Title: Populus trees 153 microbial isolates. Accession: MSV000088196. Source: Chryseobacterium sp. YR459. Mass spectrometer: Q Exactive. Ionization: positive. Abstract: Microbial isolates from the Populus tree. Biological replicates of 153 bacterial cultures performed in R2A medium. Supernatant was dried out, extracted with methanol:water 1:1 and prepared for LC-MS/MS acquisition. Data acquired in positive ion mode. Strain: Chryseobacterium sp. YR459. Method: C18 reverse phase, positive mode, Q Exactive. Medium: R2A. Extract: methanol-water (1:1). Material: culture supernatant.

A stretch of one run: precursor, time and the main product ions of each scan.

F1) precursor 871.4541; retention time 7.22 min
(466.335,13)
(465.332,80)
(448.326,6)
(447.322,47)
(367.332,2)
(349.322,4)
(335.087,3)
(334.311,14)
(325.103,4)
(280.264,3)
(216.106,3)
(215.103,100)
(198.076,11)
(197.092,15)
(180.066,5)
(168.066,4)
(117.102,3)
(100.076,28)

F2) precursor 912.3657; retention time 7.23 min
(756.360,30)
(509.267,10)
(460.041,29)
(442.030,17)
(411.072,20)
(398.041,10)
(388.056,57)
(371.049,9)
(370.046,100)
(355.059,26)
(354.051,23)
(314.019,12)
(311.069,16)
(308.045,31)
(304.035,19)
(288.040,12)
(271.038,9)
(253.027,16)

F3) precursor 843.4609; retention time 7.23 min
(454.335,5)
(453.332,37)
(439.316,4)
(438.341,13)
(437.337,100)
(436.325,4)
(435.322,24)
(419.326,6)
(322.310,18)
(309.108,4)
(215.103,54)
(199.108,35)
(198.076,8)
(197.092,11)
(182.081,27)
(181.097,7)
(180.065,5)
(100.076,15)

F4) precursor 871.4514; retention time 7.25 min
(466.335,17)
(465.332,75)
(448.324,8)
(447.321,47)
(367.332,7)
(349.321,5)
(335.088,3)
(334.310,15)
(325.102,5)
(216.106,6)
(215.103,100)
(198.076,9)
(197.092,16)
(180.065,7)
(168.065,3)
(123.080,5)
(117.102,3)
(100.076,30)

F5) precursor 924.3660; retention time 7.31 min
(768.358,28)
(537.262,20)
(521.266,17)
(460.041,28)
(442.031,14)
(411.071,27)
(388.056,94)
(370.046,100)
(355.058,29)
(354.051,28)
(314.019,12)
(311.069,17)
(308.045,27)
(304.036,18)
(288.040,14)
(253.027,18)
(252.019,12)
(215.102,12)

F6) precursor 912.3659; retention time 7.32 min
(756.360,36)
(460.041,25)
(442.030,20)
(418.031,9)
(411.072,20)
(388.056,64)
(371.050,10)
(370.046,100)
(355.059,33)
(354.051,24)
(314.019,13)
(311.069,18)
(308.045,33)
(304.036,18)
(288.040,12)
(271.038,11)
(270.030,11)
(253.027,17)

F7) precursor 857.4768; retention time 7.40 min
(468.351,3)
(467.348,31)
(452.356,20)
(451.353,100)
(450.341,10)
(449.338,25)
(433.342,3)
(336.326,15)
(282.279,3)
(215.103,40)
(200.111,3)
(199.108,31)
(198.076,5)
(197.092,8)
(182.081,23)
(181.097,9)
(180.065,3)
(100.076,15)

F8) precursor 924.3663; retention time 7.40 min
(768.360,34)
(521.267,14)
(465.332,12)
(460.041,25)
(442.031,16)
(411.072,18)
(398.040,10)
(388.056,63)
(370.046,100)
(355.058,25)
(354.051,23)
(314.020,11)
(311.069,16)
(308.045,30)
(304.035,18)
(288.040,10)
(270.030,10)
(253.027,15)

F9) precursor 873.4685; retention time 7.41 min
(468.351,15)
(467.348,80)
(466.336,5)
(465.332,5)
(450.341,9)
(449.337,53)
(351.337,5)
(336.326,15)
(335.087,4)
(325.103,4)
(270.279,4)
(216.106,7)
(215.103,100)
(198.076,12)
(197.092,19)
(180.065,6)
(168.065,4)
(100.076,31)

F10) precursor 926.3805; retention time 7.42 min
(770.375,29)
(523.282,11)
(460.041,29)
(442.030,17)
(411.072,21)
(398.040,11)
(388.056,61)
(371.049,13)
(370.046,100)
(355.058,27)
(354.051,25)
(314.019,13)
(311.069,17)
(308.045,30)
(304.035,19)
(288.040,12)
(270.030,10)
(253.027,16)

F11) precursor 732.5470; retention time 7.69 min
(221.139,2)
(184.073,53)
(177.112,20)
(175.097,3)
(134.089,5)
(133.086,100)
(131.070,6)
(123.080,5)
(111.080,2)
(101.060,3)

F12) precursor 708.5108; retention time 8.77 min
(664.457,6)
(663.454,16)
(608.395,19)
(607.391,72)
(552.332,25)
(551.328,100)
(496.270,12)
(495.266,64)
(439.203,7)
